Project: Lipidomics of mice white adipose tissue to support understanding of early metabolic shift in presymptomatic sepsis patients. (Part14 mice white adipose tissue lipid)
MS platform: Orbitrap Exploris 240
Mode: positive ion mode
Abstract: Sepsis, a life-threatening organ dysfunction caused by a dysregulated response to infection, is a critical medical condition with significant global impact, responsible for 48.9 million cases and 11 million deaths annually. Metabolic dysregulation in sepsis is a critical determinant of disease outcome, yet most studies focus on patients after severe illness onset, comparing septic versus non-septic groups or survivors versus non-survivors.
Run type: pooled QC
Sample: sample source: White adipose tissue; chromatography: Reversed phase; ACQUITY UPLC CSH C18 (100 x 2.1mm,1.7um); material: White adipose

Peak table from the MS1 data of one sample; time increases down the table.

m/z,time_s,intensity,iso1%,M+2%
300.062,479,2.2e6,-,-
269.978,479,1.7e6,-,-
286.009,479,1.3e6,-,-
816.213,480,7.6e6,-,-
817.213,480,7.1e6,60,29
429.089,480,5.9e6,44,39
938.286,480,3.5e6,93,82
950.284,480,2.8e6,-,-
231.571,480,2.7e6,-,-
341.018,480,2.3e6,-,-
301.058,480,2.0e6,-,-
445.120,481,4.7e6,44,-
231.071,481,3.9e6,-,-
958.297,481,3.5e6,-,-
308.026,481,3.4e6,-,-
933.217,481,3.0e6,-,-
231.063,481,2.3e6,-,-
209.012,481,1.4e6,-,-
854.248,481,6.6e6,32,-
227.022,481,3.6e6,-,-
909.247,481,3.2e6,-,-
415.037,481,2.5e6,-,-
930.208,481,2.2e6,-,-
223.064,481,2.0e6,-,-
231.314,481,1.8e6,-,-
761.578,481,1.7e6,-,-
519.138,481,1.7e6,-,-
911.246,481,1.5e6,-,-
231.814,481,1.5e6,-,-
951.282,482,5.3e6,-,-
925.427,482,5.3e6,93,-
231.321,482,3.1e6,-,-
793.593,482,2.1e6,-,-
270.975,482,1.2e6,-,-
231.442,482,1.2e6,-,-
285.010,483,4.9e6,-,-
975.281,483,2.5e6,-,-
977.282,483,2.0e6,-,-
231.820,483,1.9e6,-,-
892.293,483,1.9e6,-,-
